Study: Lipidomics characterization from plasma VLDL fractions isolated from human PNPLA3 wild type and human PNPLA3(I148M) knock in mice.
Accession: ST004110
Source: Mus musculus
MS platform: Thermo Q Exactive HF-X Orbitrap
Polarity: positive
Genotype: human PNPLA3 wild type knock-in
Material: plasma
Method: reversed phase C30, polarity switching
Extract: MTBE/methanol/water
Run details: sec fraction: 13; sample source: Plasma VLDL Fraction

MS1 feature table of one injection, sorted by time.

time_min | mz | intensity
18.10 | 285.1921 | 1.2e5
18.10 | 343.2456 | 1.1e5
18.11 | 282.1174 | 1.5e5
18.11 | 365.1923 | 1.2e5
18.11 | 209.1648 | 1.2e5
18.11 | 360.3235 | 1.0e5
18.13 | 719.6469 | 4.1e5
18.13 | 413.3237 | 1.4e5
18.13 | 226.0120 | 1.3e5
18.14 | 714.6889 | 2.6e5
18.14 | 381.1495 | 1.4e5
18.14 | 240.1530 | 1.4e5
18.14 | 333.2397 | 1.3e5
18.14 | 564.5361 | 1.3e5
18.16 | 272.1857 | 1.0e5
18.17 | 248.1868 | 1.4e5
18.17 | 281.1598 | 1.3e5
18.17 | 335.2189 | 1.3e5
18.17 | 381.3405 | 1.3e5
18.17 | 210.1699 | 1.1e5
18.19 | 341.1933 | 2.3e5
18.19 | 513.4198 | 1.5e5
18.19 | 246.1203 | 1.3e5
18.19 | 748.5215 | 1.2e5
18.19 | 251.2229 | 1.1e5
18.19 | 245.1721 | 1.1e5
18.20 | 533.5409 | 4.3e5
18.20 | 279.1575 | 1.5e5
18.20 | 216.1456 | 1.3e5
18.20 | 210.0985 | 1.2e5
18.20 | 215.1389 | 1.0e5
18.20 | 261.2423 | 1.0e5
18.22 | 311.2557 | 2.1e5
18.22 | 606.6019 | 1.6e5
18.22 | 360.3236 | 1.4e5
18.22 | 302.2336 | 1.3e5
18.22 | 271.1764 | 1.3e5
18.23 | 283.1873 | 1.7e5
18.23 | 420.3319 | 1.4e5
18.23 | 315.1225 | 1.3e5
18.23 | 337.1378 | 1.3e5
18.23 | 405.1255 | 1.2e5
18.23 | 285.1919 | 1.1e5
18.25 | 392.2878 | 1.4e5
18.25 | 321.2642 | 1.4e5
18.25 | 689.6429 | 1.3e5
18.25 | 256.0869 | 1.2e5
18.28 | 735.6381 | 1.9e5
18.28 | 430.3642 | 1.2e5
18.28 | 228.1169 | 1.0e5
18.29 | 536.5229 | 1.5e5
18.29 | 761.6727 | 1.3e5
18.30 | 241.0695 | 1.3e5
18.30 | 217.1197 | 1.3e5
18.30 | 270.1559 | 1.1e5
18.30 | 506.5125 | 1.0e5
18.32 | 815.7027 | 2.3e5
18.32 | 274.2014 | 1.6e5
18.32 | 229.1047 | 1.6e5
18.32 | 263.1866 | 1.3e5
18.33 | 744.6734 | 1.7e5
18.33 | 409.1982 | 1.5e5
18.33 | 341.1568 | 1.4e5
18.33 | 748.5214 | 1.4e5
18.33 | 592.5672 | 1.3e5
18.33 | 286.2375 | 1.2e5
18.33 | 210.0852 | 1.2e5
18.33 | 258.1560 | 1.1e5
18.33 | 264.1810 | 1.1e5
18.35 | 814.7146 | 1.5e5
18.35 | 228.1456 | 1.4e5
18.35 | 222.1712 | 1.3e5
18.35 | 263.1493 | 1.3e5
18.35 | 766.7181 | 1.0e5
18.36 | 339.2139 | 1.5e5
18.36 | 279.1578 | 1.4e5
18.36 | 278.2690 | 1.4e5
18.39 | 531.5253 | 1.2e5
18.41 | 231.1350 | 1.7e5
18.41 | 759.6732 | 1.5e5
18.41 | 668.6176 | 1.2e5
18.41 | 661.6618 | 1.0e5
18.42 | 717.6144 | 2.0e5
18.42 | 275.1464 | 1.6e5
18.42 | 338.1078 | 1.5e5
18.42 | 263.1865 | 1.5e5
18.42 | 235.1914 | 1.3e5
18.42 | 349.2346 | 1.1e5
18.44 | 605.5997 | 2.7e5
18.44 | 385.2925 | 2.4e5
18.44 | 665.5991 | 1.8e5
18.44 | 211.0927 | 1.3e5
18.44 | 261.1962 | 1.1e5
18.44 | 466.3750 | 1.1e5
18.45 | 295.2241 | 1.5e5
18.45 | 343.2455 | 1.5e5
18.45 | 207.1492 | 1.4e5
18.45 | 337.1983 | 1.3e5
18.47 | 1026.9310 | 3.9e5
18.47 | 1011.9173 | 2.4e5
18.47 | 307.2490 | 1.9e5
18.48 | 1052.9465 | 1.8e5
18.48 | 311.1445 | 1.2e5
18.48 | 240.1808 | 1.2e5
18.48 | 329.1568 | 1.1e5
18.50 | 225.1604 | 1.1e5
18.51 | 272.1855 | 1.7e5
18.51 | 413.3239 | 1.5e5
18.51 | 503.4937 | 1.2e5
18.52 | 243.0193 | 1.4e5
18.52 | 617.6347 | 1.2e5
18.52 | 381.3404 | 1.1e5
18.54 | 220.9345 | 1.4e5
18.54 | 496.3848 | 1.4e5
18.54 | 211.1692 | 1.4e5
18.54 | 295.1512 | 1.2e5
18.54 | 335.2191 | 1.2e5
18.55 | 356.2852 | 2.1e5
18.55 | 679.6351 | 1.5e5
18.55 | 279.1575 | 1.3e5
18.55 | 647.6274 | 1.3e5
18.55 | 216.1594 | 1.3e5
18.55 | 320.2556 | 1.2e5
18.55 | 305.1573 | 1.1e5
18.57 | 372.2802 | 1.7e5
18.57 | 296.1706 | 1.2e5
18.57 | 354.2851 | 1.1e5
18.57 | 224.1586 | 1.1e5
18.58 | 637.6250 | 1.7e5
18.58 | 240.1705 | 1.6e5
18.58 | 228.1455 | 1.2e5
18.60 | 562.5756 | 1.4e5
18.60 | 240.1899 | 1.4e5
18.60 | 265.1324 | 1.2e5
18.61 | 255.1449 | 1.5e5
18.61 | 259.1518 | 1.4e5
18.61 | 241.0695 | 1.2e5
18.61 | 343.1536 | 1.2e5
18.63 | 333.2396 | 1.5e5
18.63 | 270.1559 | 1.3e5
18.63 | 378.3208 | 1.3e5
18.64 | 1017.8936 | 1.5e5
18.64 | 692.6151 | 1.4e5
18.66 | 995.9125 | 1.8e5
18.66 | 215.1755 | 1.5e5
18.66 | 216.1288 | 1.2e5
18.66 | 366.1394 | 1.1e5
18.66 | 211.1441 | 1.1e5
18.66 | 294.2275 | 1.0e5
18.66 | 216.1456 | 1.0e5
18.66 | 339.2504 | 1.0e5
18.67 | 536.5228 | 1.4e5
18.69 | 429.3186 | 1.5e5
18.69 | 557.4457 | 1.1e5
18.70 | 466.3750 | 1.2e5
18.70 | 430.3642 | 1.2e5
18.70 | 517.5098 | 1.1e5
18.72 | 251.1253 | 1.3e5
18.72 | 329.1569 | 1.1e5
18.72 | 228.1169 | 1.1e5
18.73 | 785.6886 | 1.5e5
18.73 | 230.1751 | 1.3e5
18.73 | 732.5473 | 1.3e5
18.73 | 531.5253 | 1.3e5
18.73 | 353.2295 | 1.3e5
18.73 | 476.3064 | 1.3e5
18.73 | 409.3717 | 1.2e5
18.73 | 309.1670 | 1.1e5
18.74 | 263.1492 | 1.4e5
18.74 | 432.2382 | 1.4e5
18.74 | 240.1807 | 1.2e5
18.76 | 748.5214 | 1.6e5
18.76 | 369.3495 | 1.4e5
18.76 | 302.2336 | 1.3e5
18.76 | 301.1260 | 1.2e5
18.77 | 483.2720 | 1.3e5
18.77 | 297.2034 | 1.3e5
18.77 | 692.6146 | 1.2e5
18.77 | 269.1359 | 1.2e5
18.79 | 647.5593 | 1.8e5
18.79 | 381.3403 | 1.2e5
18.80 | 513.4193 | 1.6e5
18.80 | 261.1961 | 1.6e5
18.80 | 369.2610 | 1.3e5
18.82 | 210.1699 | 1.3e5
18.82 | 406.2929 | 1.2e5
18.82 | 557.4460 | 1.1e5
18.83 | 392.2878 | 1.5e5
18.83 | 225.2073 | 1.3e5
18.83 | 265.1773 | 1.1e5
18.85 | 280.1759 | 1.8e5
18.85 | 390.2979 | 1.6e5
18.85 | 258.1561 | 1.3e5
18.85 | 420.3317 | 1.3e5
18.86 | 277.0693 | 2.8e5
18.86 | 266.1475 | 1.7e5
18.86 | 271.1764 | 1.5e5
18.86 | 279.1575 | 1.4e5
18.86 | 211.1693 | 1.3e5
18.86 | 243.1815 | 1.1e5
18.88 | 283.1872 | 1.9e5
18.88 | 295.2127 | 1.7e5
18.88 | 244.1404 | 1.6e5
18.88 | 295.2242 | 1.3e5
18.88 | 357.1518 | 1.3e5
18.88 | 264.1810 | 1.2e5
18.88 | 339.2503 | 1.1e5
18.89 | 230.1238 | 3.7e5
18.89 | 785.6888 | 1.4e5
18.89 | 321.2035 | 1.1e5
18.89 | 319.2239 | 1.1e5
18.91 | 288.9219 | 1.5e5
18.91 | 201.1235 | 1.2e5
18.91 | 211.1442 | 1.1e5
18.92 | 265.1270 | 1.4e5
18.92 | 335.2189 | 1.4e5
18.92 | 413.3237 | 1.1e5
18.92 | 335.9782 | 1.1e5
18.92 | 243.0913 | 1.0e5
18.93 | 328.2539 | 4.5e5
18.93 | 453.3981 | 1.7e5
18.93 | 278.1600 | 1.5e5
18.93 | 321.2642 | 1.3e5
18.93 | 341.1116 | 1.3e5
18.93 | 217.1197 | 1.2e5
18.93 | 219.1240 | 1.1e5
18.95 | 760.8638 | 1.5e5
18.95 | 241.1546 | 1.0e5
18.96 | 291.2537 | 1.3e5
18.96 | 210.0850 | 1.2e5
18.96 | 283.0701 | 1.2e5
18.98 | 360.3236 | 1.7e5
18.98 | 637.6248 | 1.6e5
18.98 | 214.0499 | 1.6e5
18.99 | 327.2017 | 1.1e5
18.99 | 466.3753 | 1.1e5
19.01 | 262.0502 | 1.2e5
19.02 | 659.6046 | 2.1e5
19.02 | 725.6886 | 1.3e5
19.02 | 282.1917 | 1.3e5
19.04 | 216.1456 | 1.5e5
19.04 | 338.1079 | 1.4e5
19.04 | 261.2423 | 1.3e5
19.05 | 267.1568 | 2.0e5
19.05 | 815.7169 | 1.2e5
19.07 | 496.3848 | 1.6e5
19.07 | 365.1923 | 1.5e5
19.07 | 293.1721 | 1.5e5
19.07 | 277.2019 | 1.4e5
19.08 | 309.1304 | 1.7e5
19.08 | 228.1456 | 1.3e5
19.10 | 709.6135 | 4.6e5
19.10 | 591.5649 | 4.0e5
19.10 | 341.1569 | 1.7e5
19.10 | 309.1671 | 1.4e5
19.10 | 1071.9388 | 1.4e5
19.10 | 476.3066 | 1.3e5
19.10 | 243.1702 | 1.2e5
19.10 | 497.4245 | 1.2e5
19.10 | 354.2850 | 1.1e5
19.10 | 315.1224 | 1.1e5
19.10 | 743.6782 | 1.1e5
19.11 | 320.2559 | 1.2e5
19.12 | 293.1968 | 1.4e5
19.12 | 204.1239 | 1.4e5
19.14 | 700.6070 | 3.6e5
19.14 | 341.2300 | 1.4e5
19.15 | 329.1933 | 2.4e5
19.15 | 222.1347 | 1.8e5
19.15 | 761.6719 | 1.7e5
19.17 | 995.9126 | 2.9e5
19.17 | 323.1825 | 1.7e5
19.17 | 672.5257 | 1.3e5
19.17 | 235.1915 | 1.2e5
19.17 | 353.2296 | 1.1e5
19.18 | 1017.8938 | 3.6e5
19.18 | 351.3298 | 2.2e5
19.18 | 373.1832 | 1.4e5
19.18 | 659.5138 | 1.4e5
19.18 | 689.6921 | 1.4e5
19.18 | 267.1438 | 1.3e5
19.20 | 315.1774 | 3.4e5
19.20 | 680.5788 | 3.0e5
19.20 | 343.2457 | 1.6e5
19.20 | 634.6333 | 1.4e5
19.20 | 216.1288 | 1.2e5
19.21 | 323.2189 | 1.4e5
19.21 | 392.2878 | 1.3e5
19.23 | 222.1713 | 1.1e5
19.24 | 210.1795 | 2.0e5
19.24 | 212.1758 | 1.4e5
19.24 | 357.1517 | 1.3e5
19.24 | 261.1961 | 1.2e5
19.27 | 531.5252 | 1.7e5
19.27 | 210.0850 | 1.3e5
19.27 | 333.2396 | 1.3e5
19.27 | 660.6093 | 1.1e5
19.27 | 241.1545 | 1.0e5
19.29 | 213.0869 | 2.9e5
19.29 | 562.5755 | 2.0e5
19.29 | 592.5674 | 1.9e5
19.29 | 452.3581 | 1.5e5
19.29 | 291.2537 | 1.5e5
19.29 | 590.6066 | 1.4e5
19.29 | 210.0984 | 1.3e5
19.29 | 281.1598 | 1.3e5
19.29 | 338.1079 | 1.3e5
19.29 | 327.2017 | 1.1e5
19.29 | 283.0700 | 1.1e5
19.30 | 406.2930 | 1.5e5
19.30 | 483.2718 | 1.3e5
19.30 | 251.1253 | 1.3e5
19.30 | 341.1115 | 1.2e5
19.32 | 258.1560 | 1.4e5
19.32 | 211.1691 | 1.4e5
19.32 | 535.5023 | 1.3e5
19.32 | 429.3187 | 1.3e5
19.32 | 210.1699 | 1.2e5
19.32 | 669.6286 | 1.2e5
19.33 | 288.9218 | 1.6e5
19.34 | 705.5910 | 2.4e5
19.34 | 279.1575 | 1.5e5
19.34 | 301.1260 | 1.4e5
19.34 | 295.2243 | 1.4e5
19.34 | 725.6881 | 1.3e5
19.34 | 378.3208 | 1.3e5
19.34 | 335.9781 | 1.3e5
19.34 | 251.2229 | 1.3e5
19.34 | 263.1865 | 1.3e5
19.34 | 230.2479 | 1.2e5
19.34 | 510.4032 | 1.2e5
19.34 | 275.1465 | 1.1e5
19.34 | 329.2445 | 1.0e5
19.36 | 966.7554 | 3.2e5
19.36 | 313.1982 | 1.8e5
19.36 | 241.0695 | 1.4e5
19.36 | 277.2020 | 1.3e5
19.36 | 746.6613 | 1.3e5
19.36 | 265.1325 | 1.2e5
19.36 | 497.4243 | 1.1e5
19.37 | 231.1201 | 2.2e5
19.37 | 665.5988 | 2.1e5
19.37 | 309.2034 | 1.8e5
19.37 | 916.7397 | 1.7e5
19.37 | 321.2642 | 1.5e5
19.37 | 766.7173 | 1.5e5
19.37 | 270.1558 | 1.2e5
19.37 | 743.6776 | 1.1e5
19.37 | 274.2015 | 1.1e5
19.39 | 302.2336 | 1.5e5
19.39 | 249.1463 | 1.1e5
19.40 | 399.3083 | 4.4e5
19.40 | 443.3343 | 3.2e5
19.40 | 281.2335 | 1.4e5
19.40 | 740.7009 | 1.3e5
19.40 | 266.2227 | 1.1e5
19.40 | 288.2177 | 1.0e5
19.40 | 267.1439 | 1.0e5
19.42 | 341.2661 | 4.2e5
19.42 | 420.3317 | 2.0e5
19.42 | 740.5784 | 1.6e5
19.42 | 785.6882 | 1.5e5
19.42 | 243.0193 | 1.4e5
19.42 | 686.6562 | 1.4e5
19.42 | 240.1809 | 1.2e5
19.42 | 620.5989 | 1.2e5
19.42 | 668.6183 | 1.1e5
19.43 | 275.1236 | 4.6e5
19.43 | 325.1616 | 2.6e5
19.43 | 289.1620 | 2.3e5
19.43 | 219.1239 | 1.0e5
19.45 | 222.1713 | 1.3e5
19.46 | 219.1449 | 2.4e5
19.46 | 204.1239 | 1.5e5
19.46 | 483.2721 | 1.3e5
19.46 | 917.7423 | 1.3e5
19.48 | 257.1723 | 2.0e5
19.48 | 281.1722 | 2.0e5
19.48 | 311.1445 | 1.7e5
19.48 | 261.2423 | 1.5e5
19.48 | 672.5263 | 1.3e5
19.48 | 706.5938 | 1.3e5
19.48 | 407.3347 | 1.2e5
19.48 | 338.1080 | 1.2e5
19.49 | 744.6735 | 1.9e5
19.49 | 378.3213 | 1.5e5
19.49 | 409.3716 | 1.2e5
19.49 | 288.9218 | 1.1e5
19.51 | 360.3237 | 1.3e5
19.52 | 518.2601 | 1.6e5
19.52 | 337.1603 | 1.3e5
19.54 | 221.1012 | 2.0e5
19.54 | 240.1453 | 2.0e5
19.54 | 337.2344 | 1.8e5
19.54 | 265.0035 | 1.4e5
19.54 | 349.2347 | 1.3e5
19.54 | 787.6861 | 1.1e5
19.55 | 561.5722 | 3.8e5
19.55 | 249.1555 | 2.0e5
19.55 | 513.4197 | 1.4e5
